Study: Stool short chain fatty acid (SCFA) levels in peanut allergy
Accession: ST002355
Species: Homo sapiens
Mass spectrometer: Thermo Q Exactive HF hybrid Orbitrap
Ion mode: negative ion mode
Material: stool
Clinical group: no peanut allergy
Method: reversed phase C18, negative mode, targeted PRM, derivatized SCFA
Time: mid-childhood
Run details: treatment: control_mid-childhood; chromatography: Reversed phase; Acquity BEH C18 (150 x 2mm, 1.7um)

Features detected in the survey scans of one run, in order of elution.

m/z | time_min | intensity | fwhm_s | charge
242.875 | 6.13 | 6.7e3 | 4 | -
301.935 | 6.13 | 5.7e3 | 5 | -
216.909 | 6.13 | 5.3e3 | 3 | -
267.924 | 6.13 | 5.2e3 | 2 | -
373.169 | 6.14 | 5.5e3 | 2 | -
175.060 | 6.14 | 5.2e3 | 5 | -
419.158 | 6.14 | 9.9e3 | 3 | -
171.831 | 6.14 | 6.5e3 | 4 | -
324.859 | 6.14 | 5.1e3 | 2 | -
353.147 | 6.15 | 1.4e4 | 3 | -
267.909 | 6.15 | 8.9e3 | 65 | -
219.845 | 6.15 | 5.5e3 | 8 | -
468.897 | 6.15 | 5.4e3 | 3 | -
207.984 | 6.15 | 5.2e3 | 3 | -
222.911 | 6.15 | 7.5e3 | 61 | -
179.902 | 6.15 | 7.0e3 | 63 | -
194.937 | 6.15 | 5.4e3 | 4 | -
160.914 | 6.15 | 7.6e3 | 2 | -
273.135 | 6.15 | 5.0e3 | 5 | -
235.990 | 6.16 | 9.9e3 | 7 | -
243.087 | 6.16 | 6.1e3 | 44 | -
172.929 | 6.16 | 5.2e3 | 5 | -
180.929 | 6.16 | 8.6e3 | 5 | -
433.837 | 6.16 | 5.1e3 | 1 | -
261.134 | 6.17 | 9.7e3 | 25 | -
263.150 | 6.17 | 9.5e3 | 33 | -
288.901 | 6.17 | 7.6e3 | 33 | -
245.103 | 6.17 | 1.1e4 | 57 | -
171.831 | 6.17 | 6.5e3 | 2 | -
312.936 | 6.17 | 6.3e3 | 6 | -
301.935 | 6.17 | 6.0e3 | 15 | -
191.144 | 6.18 | 8.2e3 | 2 | -
264.929 | 6.18 | 6.5e3 | 12 | -
202.918 | 6.18 | 5.4e3 | 13 | -
375.844 | 6.19 | 5.3e3 | 6 | -
207.877 | 6.19 | 5.2e3 | 3 | -
202.960 | 6.19 | 5.1e3 | 6 | -
235.861 | 6.19 | 9.6e3 | 4 | -
160.914 | 6.19 | 8.1e3 | 5 | -
360.858 | 6.19 | 5.0e3 | 6 | -
239.054 | 6.20 | 1.3e4 | 50 | -
390.875 | 6.20 | 5.8e3 | 14 | -
384.863 | 6.20 | 5.3e3 | 10 | -
174.914 | 6.20 | 1.5e4 | 4 | -
168.919 | 6.20 | 6.4e3 | 12 | -
180.813 | 6.20 | 6.4e3 | 6 | -
166.907 | 6.20 | 5.4e3 | 2 | -
398.887 | 6.20 | 5.2e3 | 6 | -
241.102 | 6.21 | 1.1e4 | 3 | -
323.161 | 6.21 | 8.9e3 | 1 | -
406.092 | 6.21 | 7.3e3 | 1 | -
423.008 | 6.21 | 7.1e3 | 2 | -
362.876 | 6.21 | 1.1e4 | 56 | -
172.069 | 6.21 | 7.2e3 | 49 | -
168.948 | 6.21 | 6.3e3 | 1 | -
268.921 | 6.21 | 5.1e3 | 5 | -
197.081 | 6.22 | 7.2e3 | 3 | -
171.831 | 6.22 | 6.3e3 | 3 | -
197.807 | 6.22 | 5.4e3 | 12 | -
235.990 | 6.23 | 9.8e3 | 4 | -
157.871 | 6.23 | 5.3e3 | 2 | -
320.891 | 6.23 | 6.6e3 | 20 | -
200.940 | 6.23 | 6.4e3 | 61 | -
318.875 | 6.23 | 6.3e3 | 6 | -
200.129 | 6.24 | 8.4e3 | 18 | -
168.948 | 6.24 | 6.5e3 | 3 | -
306.938 | 6.24 | 5.2e3 | 6 | -
180.929 | 6.24 | 9.4e3 | 5 | -
160.914 | 6.24 | 8.4e3 | 5 | -
239.129 | 6.24 | 7.3e3 | 62 | -
185.915 | 6.24 | 5.8e3 | 5 | -
259.119 | 6.24 | 5.2e3 | 5 | -
204.956 | 6.25 | 6.4e3 | 6 | -
164.895 | 6.25 | 5.7e3 | 9 | -
314.924 | 6.25 | 5.0e3 | 9 | -
191.930 | 6.25 | 6.2e3 | 16 | -
207.877 | 6.25 | 5.0e3 | 3 | -
174.914 | 6.26 | 1.5e4 | 5 | -
235.861 | 6.26 | 9.9e3 | 5 | -
171.831 | 6.26 | 6.9e3 | 5 | -
283.947 | 6.26 | 6.7e3 | 11 | -
309.857 | 6.26 | 6.6e3 | 38 | -
184.889 | 6.26 | 6.3e3 | 36 | -
231.863 | 6.26 | 5.5e3 | 6 | -
353.959 | 6.26 | 2.0e4 | 3 | -
355.957 | 6.26 | 1.4e4 | 3 | -
257.819 | 6.26 | 1.3e4 | 61 | -
189.870 | 6.26 | 6.2e3 | 55 | -
320.064 | 6.27 | 1.0e4 | 3 | -
194.937 | 6.27 | 6.4e3 | 7 | -
153.932 | 6.27 | 5.6e3 | 13 | -
207.051 | 6.27 | 4.9e3 | 3 | -
242.875 | 6.27 | 5.2e3 | 3 | -
172.929 | 6.27 | 5.1e3 | 4 | -
187.941 | 6.29 | 7.7e3 | 39 | -
345.864 | 6.29 | 6.0e3 | 14 | -
373.905 | 6.29 | 5.1e3 | 7 | -
204.966 | 6.29 | 7.6e3 | 65 | -
388.127 | 6.29 | 6.2e3 | 2 | -
291.110 | 6.29 | 5.9e3 | 4 | -
181.931 | 6.29 | 5.6e3 | 8 | -
168.948 | 6.30 | 6.3e3 | 5 | -
174.996 | 6.30 | 1.5e4 | 4 | -
417.925 | 6.31 | 5.4e3 | 23 | -
271.065 | 6.31 | 5.2e3 | 12 | -
384.894 | 6.31 | 5.0e3 | 9 | -
294.129 | 6.31 | 1.2e4 | 3 | -
388.891 | 6.31 | 9.2e3 | 56 | -
207.984 | 6.31 | 5.1e3 | 4 | -
211.097 | 6.32 | 1.4e4 | 87 | -
285.145 | 6.32 | 1.1e4 | 2 | -
345.902 | 6.32 | 6.8e3 | 5 | -
322.152 | 6.32 | 6.5e3 | 2 | -
385.939 | 6.32 | 5.1e3 | 13 | -
320.118 | 6.33 | 8.5e3 | 2 | -
318.875 | 6.33 | 7.1e3 | 37 | -
284.886 | 6.33 | 5.6e3 | 4 | -
171.831 | 6.33 | 6.9e3 | 1 | -
231.124 | 6.33 | 6.6e3 | 24 | -
463.896 | 6.33 | 5.9e3 | 25 | -
345.864 | 6.33 | 5.4e3 | 6 | -
347.137 | 6.33 | 1.5e4 | 3 | -
344.110 | 6.33 | 8.7e3 | 3 | -
255.033 | 6.33 | 6.7e3 | 46 | -
207.012 | 6.33 | 5.8e3 | 5 | -
231.863 | 6.33 | 5.5e3 | 5 | -
207.051 | 6.33 | 5.1e3 | 2 | -
168.923 | 6.33 | 5.0e3 | 6 | -
174.914 | 6.34 | 1.5e4 | 4 | -
350.074 | 6.34 | 1.5e4 | 2 | -
195.967 | 6.34 | 6.0e3 | 6 | -
204.892 | 6.34 | 5.6e3 | 12 | -
374.147 | 6.34 | 1.1e4 | 4 | -
235.861 | 6.34 | 1.0e4 | 8 | -
171.831 | 6.34 | 7.0e3 | 3 | -
181.017 | 6.34 | 5.9e3 | 1 | -
295.905 | 6.34 | 5.3e3 | 11 | -
375.844 | 6.34 | 5.3e3 | 7 | -
222.983 | 6.34 | 5.0e3 | 2 | -
160.914 | 6.35 | 8.0e3 | 3 | -
209.919 | 6.35 | 7.5e3 | 64 | -
186.939 | 6.35 | 6.7e3 | 39 | -
159.886 | 6.35 | 5.7e3 | 6 | -
345.902 | 6.35 | 5.4e3 | 9 | -
183.066 | 6.35 | 5.1e3 | 3 | -
162.838 | 6.36 | 1.1e4 | 65 | -
168.948 | 6.36 | 6.9e3 | 5 | -
291.865 | 6.36 | 6.5e3 | 13 | -
250.047 | 6.36 | 5.2e3 | 3 | -
279.110 | 6.36 | 8.0e3 | 2 | -
241.069 | 6.36 | 7.6e3 | 39 | -
360.858 | 6.37 | 5.4e3 | 5 | -
190.014 | 6.37 | 4.9e3 | 1 | -
185.915 | 6.38 | 5.6e3 | 16 | -
174.998 | 6.38 | 1.2e4 | 2 | -
180.929 | 6.38 | 8.5e3 | 9 | -
195.060 | 6.38 | 5.1e3 | 2 | -
160.914 | 6.39 | 7.0e3 | 6 | -
171.831 | 6.39 | 6.1e3 | 2 | -
191.107 | 6.39 | 5.5e3 | 4 | -
195.967 | 6.39 | 5.0e3 | 4 | -
215.067 | 6.39 | 5.5e3 | 6 | -
180.812 | 6.39 | 5.5e3 | 19 | -
174.914 | 6.39 | 1.4e4 | 3 | -
168.919 | 6.39 | 5.7e3 | 19 | -
417.925 | 6.39 | 5.5e3 | 27 | -
196.894 | 6.40 | 5.0e3 | 12 | -
158.892 | 6.40 | 5.6e3 | 11 | -
171.831 | 6.41 | 5.6e3 | 2 | -
390.875 | 6.42 | 5.8e3 | 6 | -
324.859 | 6.42 | 5.3e3 | 5 | -
241.108 | 6.42 | 5.1e3 | 11 | -
264.929 | 6.42 | 6.6e3 | 28 | -
242.875 | 6.42 | 5.4e3 | 2 | -
171.019 | 6.42 | 5.2e3 | 4 | -
172.929 | 6.42 | 5.2e3 | 10 | -
306.938 | 6.42 | 5.1e3 | 4 | -
207.051 | 6.42 | 4.9e3 | 5 | -
249.919 | 6.42 | 7.7e3 | 63 | -
171.831 | 6.42 | 6.6e3 | 1 | -
273.098 | 6.42 | 6.4e3 | 15 | -
172.830 | 6.42 | 6.2e3 | 15 | -
174.996 | 6.43 | 1.5e4 | 5 | -
424.819 | 6.43 | 6.0e3 | 8 | -
388.874 | 6.43 | 5.1e3 | 3 | -
207.984 | 6.43 | 4.9e3 | 5 | -
169.833 | 6.43 | 1.9e4 | 61 | -
235.990 | 6.43 | 9.5e3 | 6 | -
168.948 | 6.44 | 7.0e3 | 7 | -
438.874 | 6.44 | 6.7e3 | 28 | -
362.903 | 6.44 | 6.4e3 | 21 | -
468.897 | 6.44 | 6.0e3 | 5 | -
186.887 | 6.44 | 5.4e3 | 2 | -
433.837 | 6.44 | 5.2e3 | 8 | -
197.807 | 6.44 | 5.0e3 | 11 | -
180.930 | 6.44 | 9.0e3 | 3 | -
171.831 | 6.44 | 7.4e3 | 2 | -
236.936 | 6.44 | 7.0e3 | 44 | -
229.937 | 6.44 | 5.3e3 | 11 | -
283.947 | 6.44 | 4.9e3 | 3 | -
